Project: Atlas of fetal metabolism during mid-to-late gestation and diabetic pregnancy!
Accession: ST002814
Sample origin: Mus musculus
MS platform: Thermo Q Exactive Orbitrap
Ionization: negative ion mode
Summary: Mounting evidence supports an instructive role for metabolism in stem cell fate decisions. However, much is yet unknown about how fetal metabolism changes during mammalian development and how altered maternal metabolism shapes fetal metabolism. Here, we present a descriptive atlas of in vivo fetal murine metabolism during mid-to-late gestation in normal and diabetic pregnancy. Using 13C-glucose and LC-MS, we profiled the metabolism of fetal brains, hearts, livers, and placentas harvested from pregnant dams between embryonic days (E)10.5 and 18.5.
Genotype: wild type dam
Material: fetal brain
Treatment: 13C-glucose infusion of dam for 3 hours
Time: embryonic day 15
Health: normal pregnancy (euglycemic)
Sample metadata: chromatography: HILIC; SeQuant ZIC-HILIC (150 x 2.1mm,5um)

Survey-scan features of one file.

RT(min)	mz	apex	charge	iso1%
7.41	130.0648	1.3e5	-	-
7.41	392.1998	1.2e5	-	-
7.41	278.0330	9.0e4	-	-
7.41	283.1127	8.7e4	-	-
7.41	733.2068	8.4e4	-	-
7.41	113.0228	8.4e4	-	-
7.41	608.1928	8.2e4	-	-
7.41	125.0163	7.7e4	-	-
7.41	667.1157	7.2e4	-	-
7.41	125.0340	7.1e4	-	-
7.41	228.0801	6.7e4	-	-
7.41	323.0719	5.3e4	-	-
7.41	86.5139	5.1e4	-	-
7.41	145.0841	4.6e4	-	-
7.41	329.1228	4.3e4	-	-
7.41	271.0790	3.7e4	-	-
7.46	175.0080	2.1e5	-	-
7.46	149.0738	1.8e5	-	-
7.46	88.0478	1.6e5	-	-
7.46	146.0576	1.5e5	-	-
7.46	121.0392	1.2e5	-	-
7.46	73.5678	1.0e5	-	-
7.46	366.0665	1.0e5	-	-
7.46	96.9759	9.5e4	-	-
7.46	346.2228	8.0e4	-	-
7.46	150.0772	6.4e4	-	-
7.46	292.0578	5.5e4	-	-
7.51	175.0411	1.6e5	-	-
7.51	175.0572	1.5e5	-	-
7.51	365.1341	1.3e5	-	-
7.51	145.0492	1.1e5	-	-
7.51	167.0421	9.7e4	-	-
7.51	241.0107	6.5e4	-	-
7.56	471.1030	1.5e5	-	-
7.56	145.0409	1.5e5	-	-
7.56	253.0011	1.4e5	-	-
7.56	378.0712	1.2e5	-	-
7.56	321.1291	8.0e4	-	-
7.56	341.0500	6.6e4	-	-
7.56	163.0597	4.1e4	-	-
7.56	384.0484	4.1e4	-	-
7.62	221.0757	1.2e5	-	-
7.62	220.0724	1.1e5	-	-
7.62	219.0690	1.0e5	-	-
7.62	393.0470	9.0e4	-	-
7.62	394.0974	5.6e4	-	-
7.62	196.0275	5.5e4	-	-
7.62	339.0838	5.2e4	-	-
7.62	382.5489	4.3e4	-	-
7.62	222.0792	3.9e4	-	-
7.62	145.0968	3.6e4	-	-
7.67	264.1081	2.0e5	-	-
7.67	337.0766	1.9e5	-	-
7.67	182.9908	1.0e5	-	-
7.67	182.9378	9.6e4	-	-
7.67	482.1067	6.7e4	-	-
7.67	339.0621	6.2e4	-	-
7.67	306.0185	5.8e4	-	-
7.67	328.0575	5.6e4	-	-
7.67	380.0817	4.7e4	-	-
7.71	324.0835	2.3e5	1	27
7.71	313.1272	2.0e5	-	-
7.71	323.0801	1.8e5	-	-
7.71	328.1269	1.2e5	-	-
7.71	281.0441	7.1e4	-	-
7.71	271.0596	6.9e4	-	-
7.71	96.9556	6.7e4	-	-
7.71	521.1301	5.9e4	-	-
7.71	299.0233	5.0e4	-	-
7.71	144.0651	4.9e4	-	-
7.71	272.0879	4.7e4	-	-
7.71	295.0924	4.3e4	-	-
7.71	314.1111	3.3e4	-	-
7.71	292.0791	2.1e4	-	-
7.77	307.1137	2.1e5	1	16
7.77	147.0413	1.8e5	-	-
7.77	444.1705	1.7e5	-	-
7.77	320.0610	1.6e5	-	-
7.77	148.0446	1.5e5	-	-
7.77	292.0665	1.4e5	1	18
7.77	286.0593	1.1e5	-	-
7.77	191.0653	1.0e5	-	-
7.77	322.0677	7.3e4	-	-
7.77	146.0325	6.8e4	-	-
7.77	321.0646	6.7e4	-	-
7.77	276.1092	6.3e4	-	-
7.77	192.0688	5.7e4	-	-
7.77	99.0436	4.3e4	-	-
7.77	353.0715	4.2e4	-	-
7.77	213.9639	4.0e4	-	-
7.77	236.0297	3.9e4	-	-
7.77	302.0990	3.5e4	-	-
7.81	489.1407	2.3e5	-	-
7.81	96.9788	1.9e5	-	-
7.81	148.0027	1.5e5	-	-
7.81	146.9998	1.3e5	-	-
7.81	295.1044	1.1e5	-	-
7.81	193.0245	8.2e4	-	-
7.81	204.0501	7.4e4	-	-
7.81	152.0006	6.4e4	-	-
7.81	362.1038	5.1e4	-	-
7.81	278.0508	5.1e4	-	-
7.81	544.1656	4.5e4	-	-
7.81	357.1322	3.7e4	-	-
7.81	149.0054	3.5e4	-	-
7.81	148.0643	3.0e4	-	-
7.86	168.0265	2.4e5	-	-
7.86	96.9930	1.9e5	-	-
7.86	244.1576	1.9e5	-	-
7.86	244.0965	1.6e5	-	-
7.86	105.0645	1.5e5	-	-
7.86	661.2356	1.4e5	1	52
7.86	247.0924	1.4e5	-	-
7.86	96.9647	1.3e5	-	-
7.86	133.0506	1.2e5	-	-
7.86	659.2289	1.2e5	1	68
7.86	361.1003	1.1e5	-	-
7.86	170.0329	1.1e5	-	-
7.86	293.0983	9.4e4	-	-
7.86	169.0296	9.3e4	-	-
7.86	294.1011	7.7e4	-	-
7.86	214.0119	6.5e4	-	-
7.86	296.1078	6.4e4	-	-
7.86	266.0402	6.3e4	-	-
7.86	214.1296	5.6e4	-	-
7.86	479.1731	5.4e4	-	-
7.86	244.1085	5.2e4	-	-
7.86	250.0922	5.1e4	-	-
7.86	182.1225	5.1e4	-	-
7.86	349.1189	4.8e4	-	-
7.86	337.1271	4.6e4	-	-
7.86	287.1003	4.6e4	-	-
7.86	315.0798	4.6e4	-	-
7.86	480.1768	4.3e4	-	-
7.86	72.0076	3.1e4	-	-
7.86	218.0344	3.1e4	-	-
7.86	173.0439	3.1e4	-	-
7.92	98.9723	1.7e5	-	-
7.92	148.0579	1.5e5	-	-
7.92	548.1885	1.5e5	-	-
7.92	146.0527	1.3e5	-	-
7.92	226.0473	1.2e5	-	-
7.92	245.0556	1.1e5	-	-
7.92	154.0256	1.1e5	-	-
7.92	180.9508	9.4e4	-	-
7.92	294.0500	9.0e4	-	-
7.92	476.1632	8.7e4	-	-
7.92	695.2418	8.4e4	1	56
7.92	242.0787	8.3e4	-	-
7.92	512.1753	8.1e4	-	-
7.92	351.0927	7.9e4	-	-
7.92	478.1698	7.8e4	-	-
7.92	477.1664	6.2e4	-	-
7.92	317.0864	6.2e4	-	-
7.92	844.2991	6.1e4	1	79
7.92	842.2942	5.7e4	-	-
7.92	267.0726	4.7e4	-	-
7.92	167.0336	4.6e4	-	-
7.92	209.0683	4.5e4	-	-
7.92	514.1821	4.4e4	-	-
7.92	194.0285	3.4e4	-	-
7.92	173.0550	3.1e4	-	-
7.92	147.0604	2.9e4	-	-
7.97	174.0076	2.3e5	-	-
7.97	146.0655	2.2e5	-	-
7.97	96.9576	2.1e5	-	-
7.97	244.1609	1.8e5	-	-
7.97	96.9936	1.8e5	-	-
7.97	148.0999	1.4e5	-	-
7.97	147.0959	1.3e5	-	-
7.97	244.1032	1.2e5	-	-
7.97	174.0735	1.2e5	-	-
7.97	343.0897	1.0e5	-	-
7.97	183.0299	1.0e5	-	-
7.97	136.0415	9.6e4	-	-
7.97	182.9696	8.2e4	-	-
7.97	147.0698	6.1e4	-	-
7.97	172.9568	5.1e4	-	-
7.97	217.0818	4.5e4	-	-
7.97	138.9787	3.5e4	-	-
8.02	146.0266	2.4e5	-	-
8.02	174.0578	1.6e5	-	-
8.02	174.0228	1.5e5	-	-
8.02	132.0120	1.5e5	-	-
8.02	343.1259	1.2e5	-	-
8.02	272.0531	1.2e5	-	-
8.02	182.9358	1.1e5	-	-
8.02	96.9801	9.3e4	-	-
8.02	131.9875	7.4e4	-	-
8.02	357.1531	7.2e4	-	-
8.02	382.0991	6.4e4	-	-
8.02	374.0842	3.4e4	-	-
8.02	94.9910	3.0e4	-	-
8.07	334.1243	2.3e5	1	11
8.07	357.1055	2.2e5	1	15
8.07	133.0258	5.1e4	-	-
8.07	133.0159	3.3e4	-	-
8.07	343.0746	2.7e4	-	-
8.12	174.0260	1.8e5	-	-
8.12	174.0554	1.7e5	-	-
8.12	397.1283	9.9e4	-	-
8.12	142.0494	8.3e4	-	-
8.12	116.0055	6.5e4	-	-
8.12	148.0429	6.4e4	-	-
8.12	371.0694	5.6e4	-	-
8.12	301.0642	4.1e4	-	-
8.12	401.0141	3.6e4	-	-
8.12	243.0976	3.5e4	-	-
8.12	379.0874	3.1e4	-	-
8.12	90.0455	3.1e4	-	-
8.12	157.0601	2.7e4	-	-
8.12	224.0817	2.6e4	-	-
8.12	269.0884	2.3e4	-	-
8.12	117.0541	2.2e4	-	-
8.17	132.0689	1.5e5	-	-
8.17	131.0334	1.2e5	-	-
8.17	196.0210	8.8e4	-	-
8.17	329.0592	8.3e4	-	-
8.17	304.0777	7.8e4	-	-
8.17	283.0972	6.6e4	-	-
8.17	236.0764	5.7e4	-	-
8.17	287.0489	5.2e4	-	-
8.17	529.1182	4.6e4	-	-
8.17	392.0951	3.5e4	-	-
8.17	116.0450	3.4e4	-	-
8.17	296.0812	3.3e4	-	-
8.17	247.0380	2.9e4	-	-
8.17	117.0088	2.8e4	-	-
8.22	306.0495	1.1e5	-	-
8.22	354.0711	9.9e4	-	-
8.22	307.0530	9.2e4	-	-
8.22	154.0107	7.9e4	-	-
8.22	620.1354	6.2e4	-	-
8.22	159.0283	5.8e4	-	-
8.22	670.1639	4.6e4	-	-
8.22	662.1457	3.7e4	-	-
8.22	268.0851	3.3e4	-	-
8.28	349.0634	1.4e5	-	-
8.28	162.0393	1.2e5	-	-
8.28	305.0464	1.1e5	-	-
8.28	248.9827	9.0e4	-	-
8.28	274.1037	8.8e4	-	-
8.28	182.9553	8.3e4	-	-
8.28	549.0984	8.0e4	-	-
8.28	558.0618	7.5e4	-	-
8.28	162.0216	6.6e4	-	-
8.28	659.1115	6.2e4	-	-
8.28	206.0116	5.9e4	-	-
8.28	191.0877	5.6e4	-	-
8.28	208.0453	2.9e4	-	-
8.28	144.0287	2.6e4	-	-
8.28	129.0022	2.6e4	-	-
8.33	280.1028	2.1e5	-	-
8.33	366.0422	1.9e5	-	-
8.33	229.0107	1.5e5	-	-
8.33	203.0660	9.2e4	-	-
8.33	192.9869	9.0e4	-	-
8.33	346.0298	8.0e4	-	-
8.33	498.0747	7.3e4	-	-
8.33	171.0646	7.0e4	-	-
8.33	409.0418	6.5e4	-	-
8.33	260.0224	5.5e4	-	-
8.33	194.0113	5.2e4	-	-
8.33	171.0287	4.4e4	-	-
8.33	147.0753	4.1e4	-	-
8.33	337.0402	4.1e4	-	-
8.33	385.0615	4.0e4	-	-
8.33	355.0507	3.1e4	-	-
8.33	147.0347	2.7e4	-	-
8.33	116.0338	2.6e4	-	-
8.33	152.9791	1.9e4	-	-
8.33	247.0481	1.8e4	-	-
8.33	131.0220	1.6e4	-	-
8.33	230.9852	1.6e4	-	-
8.38	224.0223	1.1e5	-	-
8.38	229.0820	8.7e4	-	-
8.38	313.0031	6.9e4	-	-
8.38	427.0517	6.2e4	-	-
8.38	498.0510	6.0e4	-	-
8.38	341.1076	6.0e4	-	-
8.38	390.9801	4.9e4	-	-
8.38	191.0469	4.6e4	-	-
8.38	294.9926	4.4e4	-	-
8.38	225.0257	4.2e4	-	-
8.38	144.0049	3.8e4	-	-
8.38	393.0933	3.6e4	-	-
8.38	364.9834	3.5e4	-	-
8.38	382.9944	3.4e4	-	-
8.38	372.9694	3.3e4	-	-
8.38	184.9531	3.0e4	-	-
8.38	324.9769	2.8e4	-	-
8.38	317.1104	2.6e4	-	-
8.38	789.1373	2.6e4	-	-
8.38	506.0925	2.5e4	-	-
8.38	226.0289	2.4e4	-	-
8.38	182.0115	2.4e4	-	-
8.38	211.0002	2.4e4	-	-
8.38	208.9492	2.1e4	-	-
8.38	209.0615	1.8e4	-	-
8.44	326.0375	2.0e5	-	-
8.44	182.8963	1.2e5	-	-
8.44	628.0548	1.1e5	1	27
8.44	232.0094	1.1e5	-	-
8.44	327.0410	1.0e5	-	-
8.44	647.0626	9.4e4	-	-
8.44	328.0442	9.0e4	-	-
8.44	345.0093	9.0e4	-	-
8.44	362.0305	7.0e4	-	-
8.44	151.4948	6.8e4	-	-
8.44	151.9910	6.8e4	-	-
8.44	253.9967	6.5e4	-	-
8.44	401.0044	5.8e4	-	-
8.44	160.0235	5.7e4	-	-
8.44	280.0218	5.4e4	-	-
8.44	146.9808	5.2e4	-	-
8.44	190.9478	5.1e4	-	-
8.44	111.0183	4.8e4	-	-
8.44	184.8929	4.0e4	-	-
8.44	329.0476	3.6e4	-	-
8.44	182.9794	2.8e4	-	-
8.44	304.9911	2.6e4	-	-
8.44	182.9465	2.5e4	-	-
8.44	126.0293	1.6e4	-	-
8.49	253.0127	2.3e5	-	-
8.49	637.0558	2.1e5	1	22
8.49	448.0027	1.8e5	-	-
8.49	171.0397	1.6e5	-	-
8.49	166.0131	1.6e5	-	-
8.49	253.0491	1.4e5	-	-
8.49	379.0272	1.2e5	1	21
8.49	750.0561	9.3e4	-	-
8.49	189.0503	7.9e4	-	-
8.49	120.9793	7.9e4	-	-
8.49	531.0484	6.8e4	-	-
8.49	817.1080	6.7e4	-	-
8.49	319.0424	5.3e4	-	-
8.49	279.0349	4.8e4	-	-
8.49	305.5426	4.5e4	-	-
8.49	514.0511	4.3e4	-	-
8.49	116.9838	4.1e4	-	-
8.49	305.0406	3.9e4	-	-
8.49	211.0243	3.5e4	-	-
8.49	306.0663	2.3e4	-	-
8.49	268.0124	2.2e4	-	-
8.49	213.0772	1.9e4	-	-
8.49	182.9760	1.8e4	-	-
8.54	613.1377	2.3e5	1	26
8.54	273.0373	1.5e5	-	-
8.54	73.0280	1.5e5	-	-
8.54	290.9668	1.4e5	-	-
8.54	99.0072	1.3e5	-	-
8.54	361.0167	1.3e5	-	-
8.54	430.0342	1.2e5	-	-
8.54	431.0373	1.1e5	1	23
8.54	182.9905	1.1e5	-	-
8.54	168.9894	1.0e5	-	-
8.54	150.0385	9.6e4	-	-
8.54	853.0491	9.3e4	-	-
8.54	503.9979	8.9e4	-	-
8.54	161.0075	6.7e4	-	-
8.54	202.0709	5.9e4	-	-
8.54	404.0585	5.8e4	-	-
8.54	400.0542	4.4e4	-	-
8.54	74.0314	4.4e4	-	-
8.54	151.0417	4.0e4	-	-
8.54	91.0296	3.5e4	-	-
8.54	106.5057	3.2e4	-	-
8.54	616.1479	3.1e4	-	-
8.54	606.0317	3.0e4	-	-
8.54	192.0124	2.9e4	-	-
8.54	171.9992	2.6e4	-	-
8.54	207.0499	2.3e4	-	-
8.54	86.0232	2.1e4	-	-
8.54	178.0707	2.0e4	-	-
8.54	114.9565	1.8e4	-	-
8.59	115.0489	2.1e5	-	-
8.59	193.0268	2.0e5	-	-
8.59	464.0459	1.9e5	1	14
8.59	351.0463	1.5e5	-	-
8.59	286.0324	1.2e5	-	-
8.59	212.5062	1.1e5	-	-
8.59	447.9893	8.4e4	-	-
8.59	492.0649	6.4e4	-	-
8.59	589.0231	6.2e4	-	-
8.59	426.0443	5.7e4	-	-
8.59	140.0005	3.8e4	-	-
8.59	131.0245	3.8e4	-	-
8.59	184.9867	3.6e4	-	-
8.59	312.0247	3.5e4	-	-
8.59	100.0106	3.0e4	-	-
8.59	75.0347	2.7e4	-	-
8.59	94.9890	2.5e4	-	-
8.59	260.9925	2.3e4	-	-
8.59	101.0140	2.2e4	-	-
8.59	248.0677	2.1e4	-	-
8.59	232.4963	2.0e4	-	-
8.59	281.2477	1.7e4	-	-
8.64	567.0392	2.3e5	1	19
8.64	708.0583	1.7e5	1	17
8.64	398.1290	1.6e5	-	-
